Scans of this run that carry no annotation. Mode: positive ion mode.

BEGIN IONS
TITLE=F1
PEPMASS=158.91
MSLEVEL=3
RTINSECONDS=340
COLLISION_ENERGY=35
66.7748 6
96.9169 100
114.8781 19
140.9764 4
END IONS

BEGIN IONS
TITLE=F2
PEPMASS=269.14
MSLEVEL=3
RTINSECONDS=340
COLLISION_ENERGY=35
121.2786 5
185.3240 2
212.0537 42
213.1301 100
253.1033 9
END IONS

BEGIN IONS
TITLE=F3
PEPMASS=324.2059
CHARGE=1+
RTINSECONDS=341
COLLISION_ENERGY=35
184.2120 1
212.1787 3
268.2387 100
END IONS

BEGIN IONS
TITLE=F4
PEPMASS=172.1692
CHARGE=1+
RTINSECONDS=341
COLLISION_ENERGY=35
112.9447 10
130.8671 100
136.0196 4
148.9374 3
153.8868 22
END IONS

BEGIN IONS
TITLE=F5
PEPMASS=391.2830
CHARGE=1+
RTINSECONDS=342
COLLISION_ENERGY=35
148.8826 36
149.9272 46
167.0350 16
167.8970 14
261.0032 24
261.7686 5
279.1673 57
279.8323 100
309.1719 5
351.1515 23
373.8336 9
END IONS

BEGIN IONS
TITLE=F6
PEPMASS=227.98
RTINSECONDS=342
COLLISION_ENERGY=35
186.8818 100
192.2399 3
211.1278 1
END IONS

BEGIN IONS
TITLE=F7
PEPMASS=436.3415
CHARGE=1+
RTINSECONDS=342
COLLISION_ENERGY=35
149.1174 1
278.8554 2
306.9206 1
391.0658 100
395.0994 2
406.4073 1
419.1129 2
END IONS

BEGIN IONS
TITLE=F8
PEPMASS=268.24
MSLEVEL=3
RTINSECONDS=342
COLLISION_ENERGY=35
184.0714 2
212.0477 100
252.2608 7
END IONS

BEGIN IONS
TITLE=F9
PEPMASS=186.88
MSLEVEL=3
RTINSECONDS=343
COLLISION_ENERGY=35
96.7442 10
114.8754 42
124.8767 43
135.8301 4
142.9126 47
145.8890 100
163.6098 18
169.0036 2
END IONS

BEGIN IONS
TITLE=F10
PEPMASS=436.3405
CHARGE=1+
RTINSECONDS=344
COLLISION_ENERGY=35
260.7076 5
390.9799 100
394.8404 3
416.0068 4
418.1919 3
END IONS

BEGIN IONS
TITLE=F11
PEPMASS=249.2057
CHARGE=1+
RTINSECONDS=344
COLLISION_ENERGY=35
115.0149 20
132.8330 1
158.9066 2
172.8883 100
174.9316 12
191.0236 2
193.1824 4
203.0717 2
205.1149 1
207.9680 4
220.9764 1
226.7862 1
229.0603 1
231.0020 6
237.2106 1
END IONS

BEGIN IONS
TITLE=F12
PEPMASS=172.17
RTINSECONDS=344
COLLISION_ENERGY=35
68.0900 2
112.9711 7
113.9758 2
130.8677 100
153.8340 17
154.8762 5
END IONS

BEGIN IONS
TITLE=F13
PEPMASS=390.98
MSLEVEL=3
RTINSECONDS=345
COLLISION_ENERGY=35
260.8535 100
END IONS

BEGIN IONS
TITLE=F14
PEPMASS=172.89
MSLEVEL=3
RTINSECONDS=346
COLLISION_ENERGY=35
58.6394 35
99.0376 7
116.8580 100
END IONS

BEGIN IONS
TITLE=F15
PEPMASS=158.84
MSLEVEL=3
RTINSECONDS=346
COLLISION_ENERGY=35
96.9594 100
112.9465 6
114.8123 63
116.9751 11
117.8029 16
124.9140 20
131.1707 9
END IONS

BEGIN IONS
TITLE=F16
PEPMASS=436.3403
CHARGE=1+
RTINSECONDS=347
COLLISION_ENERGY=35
279.0728 4
355.0650 2
391.0222 100
395.0310 4
418.9685 4
END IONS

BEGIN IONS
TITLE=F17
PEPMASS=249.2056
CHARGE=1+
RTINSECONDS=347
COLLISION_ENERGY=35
69.0715 2
100.9957 4
114.8665 29
132.9638 4
172.8825 100
174.8566 13
193.1500 6
203.0150 4
208.0662 1
208.8482 1
230.9185 18
END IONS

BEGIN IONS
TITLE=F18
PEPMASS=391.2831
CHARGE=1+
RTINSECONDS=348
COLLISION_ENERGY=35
149.8091 70
166.9541 48
260.9818 41
279.0750 88
279.9823 100
END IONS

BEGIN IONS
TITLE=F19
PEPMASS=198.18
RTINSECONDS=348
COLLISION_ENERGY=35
68.9562 41
79.0226 34
80.9323 29
82.9457 63
84.0116 6
84.8903 19
94.9093 52
106.9730 83
109.1466 22
110.9961 42
112.1224 4
114.0995 27
121.0385 77
128.0626 36
135.0140 36
138.0308 9
139.0973 10
140.0317 17
157.0558 100
170.1243 11
180.2248 30
END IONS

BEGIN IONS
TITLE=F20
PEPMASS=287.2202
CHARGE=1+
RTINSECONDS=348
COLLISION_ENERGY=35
125.0376 29
138.9079 15
157.0822 10
174.9854 36
187.0335 9
188.9791 28
196.8052 21
212.9266 20
224.8508 100
233.0515 14
268.7932 12
269.7296 17
END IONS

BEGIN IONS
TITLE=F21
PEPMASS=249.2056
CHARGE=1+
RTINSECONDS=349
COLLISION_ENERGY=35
114.8715 38
158.9544 4
172.8180 100
174.7932 11
220.8788 19
231.0021 12
234.0714 14
END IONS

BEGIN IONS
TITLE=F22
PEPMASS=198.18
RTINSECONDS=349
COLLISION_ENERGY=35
68.9634 17
78.9859 26
80.9994 23
82.9542 60
84.0977 3
95.0034 46
96.1146 6
96.9369 44
99.9444 10
105.9359 9
106.9682 32
108.9792 6
111.0427 19
113.9954 32
120.9917 13
125.0181 33
125.9966 4
128.1008 24
135.0436 14
136.8587 6
137.9223 10
156.0853 10
156.9417 100
162.9914 23
175.0995 6
177.9513 16
179.8631 22
180.9844 12
END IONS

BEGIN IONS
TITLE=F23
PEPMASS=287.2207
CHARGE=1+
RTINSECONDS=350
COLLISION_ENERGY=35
185.8389 95
217.1326 40
225.1085 100
246.1695 59
263.8839 66
269.9829 24
285.0962 40
END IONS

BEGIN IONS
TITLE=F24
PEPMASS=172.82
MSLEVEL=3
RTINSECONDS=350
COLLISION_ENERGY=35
114.9768 8
116.8421 100
END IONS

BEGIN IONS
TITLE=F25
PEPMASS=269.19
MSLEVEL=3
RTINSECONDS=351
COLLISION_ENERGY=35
132.8717 1
143.9237 3
185.1573 1
212.0100 33
213.0663 100
253.2733 7
END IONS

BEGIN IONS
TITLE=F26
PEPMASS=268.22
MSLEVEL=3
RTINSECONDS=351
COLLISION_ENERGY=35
120.0522 5
179.3819 9
212.0450 100
213.1472 15
252.1818 5
253.3412 3
END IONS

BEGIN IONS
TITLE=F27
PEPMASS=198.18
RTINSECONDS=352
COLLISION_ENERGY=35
67.0250 14
71.9271 5
81.0031 43
83.0000 67
86.0451 22
90.8667 3
93.0728 6
94.9646 16
96.9244 54
106.9760 66
109.0533 15
111.1143 53
121.0740 20
124.9968 7
135.0661 7
136.9373 6
137.8328 9
157.0168 100
178.0226 29
END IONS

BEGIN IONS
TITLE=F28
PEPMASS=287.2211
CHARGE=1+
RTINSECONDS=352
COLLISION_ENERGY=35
146.7396 100
222.9608 54
END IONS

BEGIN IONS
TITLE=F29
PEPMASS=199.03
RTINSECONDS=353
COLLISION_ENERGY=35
80.9557 11
96.0144 11
97.0169 7
109.0677 38
111.1389 18
112.0132 13
113.8800 8
120.9745 24
125.0932 7
128.0301 13
158.1022 100
163.0242 10
169.0211 9
171.1620 37
181.1886 21
END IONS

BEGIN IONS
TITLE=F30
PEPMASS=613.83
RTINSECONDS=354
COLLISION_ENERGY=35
273.2199 100
426.3086 39
596.4658 41
END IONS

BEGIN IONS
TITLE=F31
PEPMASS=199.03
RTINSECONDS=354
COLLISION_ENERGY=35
68.9467 55
71.0338 10
83.0138 26
85.0203 32
106.8513 100
120.9973 24
122.0691 18
155.0383 32
181.0630 25
END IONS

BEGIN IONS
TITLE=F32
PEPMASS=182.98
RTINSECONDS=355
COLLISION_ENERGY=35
141.8480 100
159.7803 4
165.0021 2
END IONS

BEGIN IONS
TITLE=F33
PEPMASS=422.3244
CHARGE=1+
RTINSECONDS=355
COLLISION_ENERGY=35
280.1286 6
384.8734 4
385.8825 4
391.0750 100
391.9582 4
403.7613 10
408.4714 15
412.7813 7
END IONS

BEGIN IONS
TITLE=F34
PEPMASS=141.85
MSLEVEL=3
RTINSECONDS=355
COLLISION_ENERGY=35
97.7878 100
113.8035 7
115.6612 1
END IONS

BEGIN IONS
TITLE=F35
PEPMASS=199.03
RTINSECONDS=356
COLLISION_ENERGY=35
72.0527 6
74.0255 4
81.0205 33
83.1131 40
83.8650 3
85.0731 12
92.8575 5
95.1141 6
96.9156 36
97.8863 5
106.8817 32
111.1330 27
113.9818 17
120.8569 8
125.9295 2
128.9254 7
135.1245 4
136.9678 10
138.0539 8
139.0997 11
153.0774 4
154.8268 23
156.2063 4
157.9128 100
171.2204 4
181.0902 45
END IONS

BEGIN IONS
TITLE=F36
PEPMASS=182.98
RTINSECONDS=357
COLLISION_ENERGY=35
141.9075 100
159.8380 4
END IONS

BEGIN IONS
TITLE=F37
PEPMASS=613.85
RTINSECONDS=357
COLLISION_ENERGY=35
587.8781 100
END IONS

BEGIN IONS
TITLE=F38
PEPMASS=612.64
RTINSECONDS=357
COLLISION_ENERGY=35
567.1259 100
END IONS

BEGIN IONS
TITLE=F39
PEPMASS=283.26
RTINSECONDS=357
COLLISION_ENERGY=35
95.0528 2
96.9439 5
107.0207 2
109.0253 3
111.0004 3
114.8693 2
121.0507 6
126.8622 4
132.8923 3
157.0123 4
163.1518 7
169.0595 3
171.0709 4
181.1102 2
185.0764 6
193.1514 3
198.9918 4
205.1259 2
208.9867 2
213.0386 5
224.8758 2
239.0207 6
241.7641 81
246.1491 3
247.2438 45
254.7384 6
258.9341 2
265.2026 100
END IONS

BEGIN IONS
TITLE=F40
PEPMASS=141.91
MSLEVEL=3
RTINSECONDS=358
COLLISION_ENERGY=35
97.8938 100
113.7782 2
END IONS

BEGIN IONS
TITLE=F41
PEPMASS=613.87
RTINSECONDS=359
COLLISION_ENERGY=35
266.2048 80
568.0920 100
569.4318 43
END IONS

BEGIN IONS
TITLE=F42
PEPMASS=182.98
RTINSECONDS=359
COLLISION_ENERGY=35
105.0437 2
141.8457 100
159.8513 3
END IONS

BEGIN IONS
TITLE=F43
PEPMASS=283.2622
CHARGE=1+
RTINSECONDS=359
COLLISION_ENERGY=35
91.1011 2
96.9545 3
120.9854 3
122.9162 9
128.8440 6
132.9711 3
137.1599 4
141.0350 5
151.0580 7
157.0123 8
168.9190 1
176.9122 6
181.1705 2
183.0632 1
184.9746 1
197.9504 1
202.9704 1
213.1541 4
225.0851 1
227.0410 6
237.1009 3
241.2667 4
241.8970 53
247.3102 22
265.2559 100
265.8855 2
END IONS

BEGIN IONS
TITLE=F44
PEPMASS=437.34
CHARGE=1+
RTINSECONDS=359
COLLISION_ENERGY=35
244.5425 19
391.0069 38
392.1354 100
401.0995 35
END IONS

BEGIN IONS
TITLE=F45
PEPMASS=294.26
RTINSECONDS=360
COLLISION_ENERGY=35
109.9727 8
249.2288 100
253.8840 23
257.9772 12
277.2888 9
END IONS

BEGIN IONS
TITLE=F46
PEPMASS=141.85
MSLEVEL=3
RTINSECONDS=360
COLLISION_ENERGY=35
97.8940 100
113.9142 17
131.9521 2
END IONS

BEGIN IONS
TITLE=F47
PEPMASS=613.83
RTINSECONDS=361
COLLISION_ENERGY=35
455.3538 52
458.2917 58
511.5967 80
573.1736 44
582.0492 100
596.2060 72
END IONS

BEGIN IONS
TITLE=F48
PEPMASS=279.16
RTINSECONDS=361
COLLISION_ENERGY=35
166.8982 17
204.9851 100
232.9199 4
243.1616 2
261.1172 6
END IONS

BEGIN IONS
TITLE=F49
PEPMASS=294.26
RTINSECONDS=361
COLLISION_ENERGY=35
238.0551 13
249.0349 100
250.3113 3
253.2055 8
271.7680 3
END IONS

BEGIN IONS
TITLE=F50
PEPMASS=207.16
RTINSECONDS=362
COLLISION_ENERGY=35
116.8591 1
132.9400 74
144.9476 47
151.0125 100
161.0755 7
165.9714 6
174.8710 1
185.8639 5
186.8792 2
188.9559 13
192.0088 2
END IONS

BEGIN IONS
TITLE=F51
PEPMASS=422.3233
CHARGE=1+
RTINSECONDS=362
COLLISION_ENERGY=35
149.0259 39
323.1962 54
377.2803 71
391.3501 100
END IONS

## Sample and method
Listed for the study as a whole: food metagenome, blank sample
MS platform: LTQ-FT (Thermo Fisher Scientific)
Sample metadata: food: Tofu; organism: food metagenome
Data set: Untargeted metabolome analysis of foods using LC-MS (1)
